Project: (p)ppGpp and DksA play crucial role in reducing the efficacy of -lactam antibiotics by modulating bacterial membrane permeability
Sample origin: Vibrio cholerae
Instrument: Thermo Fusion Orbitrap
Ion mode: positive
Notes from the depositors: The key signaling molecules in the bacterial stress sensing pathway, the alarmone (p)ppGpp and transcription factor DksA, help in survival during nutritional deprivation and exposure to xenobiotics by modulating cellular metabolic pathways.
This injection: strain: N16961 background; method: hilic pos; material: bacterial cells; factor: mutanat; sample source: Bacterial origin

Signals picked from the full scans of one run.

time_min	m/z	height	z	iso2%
20.67	316.7274	1.6e4	-	-
20.67	203.0855	7.9e3	-	-
20.67	474.6031	5.9e3	-	-
20.67	292.7926	5.6e3	-	-
20.67	306.2721	4.7e3	-	-
20.67	456.6316	4.4e3	-	-
20.70	213.1961	1.4e4	-	-
20.70	376.6836	1.1e4	-	-
20.70	557.5543	5.4e3	-	-
20.70	115.0868	4.6e3	-	-
20.70	298.0617	4.6e3	-	-
20.70	712.6452	4.5e3	-	-
20.73	209.2013	6.0e3	-	-
20.73	310.3105	5.4e3	-	-
20.76	240.2070	2.5e4	1	-
20.76	304.7481	7.1e3	-	-
20.76	433.2416	5.1e3	-	-
20.76	157.1700	5.0e3	-	-
20.76	627.4924	4.5e3	-	-
20.79	123.0918	5.9e3	-	-
20.79	268.1041	4.5e3	-	-
20.82	631.4871	4.5e3	-	-
20.85	130.1591	6.6e4	1	-
20.85	436.2543	5.9e3	-	-
20.85	200.1839	5.1e3	-	-
20.88	226.1914	4.0e4	1	-
20.88	185.1648	1.6e4	-	-
20.88	212.1181	7.7e3	-	-
20.88	240.8663	4.5e3	-	-
20.91	215.2231	7.0e3	-	-
20.91	331.7618	6.3e3	-	-
20.94	182.1904	1.5e4	-	-
20.94	198.1601	6.8e3	-	-
20.94	112.0758	5.2e3	-	-
20.94	452.3947	4.9e3	-	-
20.94	273.1672	4.9e3	-	-
20.94	235.1904	4.9e3	-	-
20.97	347.3158	5.2e3	-	-
20.97	403.1108	4.8e3	-	-
20.97	536.6037	4.4e3	-	-
21.02	153.1387	5.4e3	-	-
21.02	556.4422	5.3e3	-	-
21.02	342.6830	4.8e3	-	-
21.05	206.1540	6.9e3	-	-
21.05	766.3096	5.7e3	-	-
21.05	674.4064	5.7e3	-	-
21.08	212.1757	1.8e4	-	-
21.08	532.5325	5.6e3	-	-
21.14	226.1591	6.0e3	-	-
21.14	461.0568	4.9e3	-	-
21.17	659.4401	5.2e3	-	-
21.20	381.2174	5.8e3	-	-
21.20	394.3530	4.7e3	-	-
21.23	155.1543	7.7e3	-	-
21.23	192.1747	6.3e3	-	-
21.23	680.3977	5.5e3	-	-
21.23	246.1601	5.0e3	-	-
21.23	882.4994	4.8e3	-	-
21.23	512.4159	4.6e3	-	-
21.23	974.1301	4.6e3	-	-
21.26	663.4349	7.2e3	-	-
21.26	768.3069	5.8e3	-	-
21.26	703.4219	5.7e3	-	-
21.26	124.0870	4.8e3	-	-
21.26	861.5696	4.4e3	-	-
21.26	111.0554	4.4e3	-	-
21.26	464.6613	4.4e3	-	-
21.29	952.2410	4.8e3	-	-
21.32	407.6918	6.2e3	-	-
21.32	752.3326	5.7e3	-	-
21.32	371.2561	4.4e3	-	-
21.35	658.5094	5.9e3	-	-
21.35	361.9815	5.3e3	-	-
21.38	567.5363	7.7e3	-	-
21.38	438.6312	5.0e3	-	-
21.41	118.0945	5.3e3	-	-
21.44	178.1227	3.6e4	-	-
21.44	192.1383	1.4e4	-	-
21.44	136.0758	6.0e3	-	-
21.47	232.1445	5.1e3	-	-
21.47	139.1230	4.7e3	-	-
21.47	494.5662	4.4e3	-	-
21.50	969.1747	4.4e3	-	-
21.50	403.1108	4.4e3	-	-
21.53	330.9488	5.1e3	-	-
21.53	112.0758	4.8e3	-	-
21.53	115.0503	4.5e3	-	-
21.56	441.6373	6.7e3	-	-
21.56	721.3932	5.9e3	-	-
21.59	172.8514	8.1e3	-	-
21.59	141.9129	5.7e3	-	-
21.59	133.0860	5.5e3	-	-
21.59	179.1268	5.1e3	-	-
21.59	766.3094	4.8e3	-	-
21.62	992.1018	5.1e3	-	-
21.62	137.9436	4.4e3	-	-
21.62	461.0569	4.4e3	-	-
21.64	286.2377	4.7e3	-	-
21.67	144.1383	5.1e3	-	-
21.67	705.4192	4.7e3	-	-
21.70	388.7315	6.2e3	-	-
21.70	89.0598	4.4e3	-	-
21.73	314.7989	7.2e3	-	-
21.76	195.1228	7.7e3	-	-
21.76	686.2010	5.4e3	-	-
21.82	143.1180	5.5e4	-	-
21.82	706.3532	5.1e3	-	-
21.82	525.2808	4.9e3	-	-
21.82	920.3633	4.6e3	-	-
21.85	101.0962	5.6e3	-	-
21.85	538.1627	5.6e3	-	-
21.85	848.5537	5.2e3	-	-
21.88	974.1304	5.6e3	-	-
21.88	606.4654	5.2e3	-	-
21.88	773.8579	4.5e3	-	-
21.88	433.2416	4.4e3	-	-
21.91	184.1445	3.8e4	1	-
21.91	144.1213	7.0e3	-	-
21.91	390.7289	5.3e3	-	-
21.91	936.2659	4.8e3	-	-
21.91	826.6634	4.7e3	-	-
21.91	512.5640	4.4e3	-	-
21.94	101.1074	6.2e3	-	-
21.94	329.7646	5.4e3	-	-
21.94	111.0918	4.8e3	-	-
21.94	274.2458	4.5e3	-	-
21.94	973.1698	4.5e3	-	-
21.97	178.1339	1.1e4	-	-
21.97	342.6831	5.1e3	-	-
21.97	388.3423	5.0e3	-	-
22.00	578.3173	5.5e3	-	-
22.00	464.6614	4.4e3	-	-
22.06	511.1942	5.8e3	-	-
22.06	89.0599	4.8e3	-	-
22.06	780.8107	4.7e3	-	-
22.09	850.5512	5.2e3	-	-
22.09	915.3367	5.1e3	-	-
22.09	403.6971	4.7e3	-	-
22.12	770.3043	5.1e3	-	-
22.12	315.2122	4.9e3	-	-
22.18	128.1435	1.6e4	-	-
22.18	719.3958	7.9e3	-	-
22.18	819.3631	6.6e3	-	-
22.18	659.4403	4.6e3	-	-
22.18	104.1071	4.6e3	-	-
22.21	570.4577	5.5e3	-	-
22.21	680.3978	5.3e3	-	-
22.21	347.3158	5.3e3	-	-
22.21	473.2646	4.7e3	-	-
22.21	865.5644	4.4e3	-	-
22.24	912.3785	5.0e3	-	-
22.27	436.6339	5.3e3	-	-
22.27	248.1857	4.7e3	-	-
22.29	627.4922	5.1e3	-	-
22.32	663.4359	4.7e3	-	-
22.32	954.2376	4.4e3	-	-
22.32	612.1818	4.4e3	-	-
22.38	891.4491	5.9e3	-	-
22.41	169.0374	5.9e3	-	-
22.41	631.4868	5.0e3	-	-
22.44	115.0868	5.0e3	-	-
22.50	293.1960	4.8e3	-	-
22.50	511.1944	4.6e3	-	-
22.53	112.0758	5.5e3	-	-
22.53	966.2169	5.3e3	-	-
22.56	137.1074	4.7e3	-	-
22.59	502.2650	5.3e3	-	-
22.59	973.1697	5.0e3	-	-
22.62	435.3161	1.0e4	-	-
22.65	766.3096	7.3e3	-	-
22.65	512.5638	5.4e3	-	-
22.65	941.2928	5.2e3	-	-
22.65	451.1731	5.1e3	-	-
22.65	286.2378	4.8e3	-	-
22.68	218.1540	6.2e3	-	-
22.71	915.3370	5.1e3	-	-
22.74	779.8494	5.5e3	-	-
22.74	570.4579	4.8e3	-	-
22.80	377.2629	6.0e3	-	-
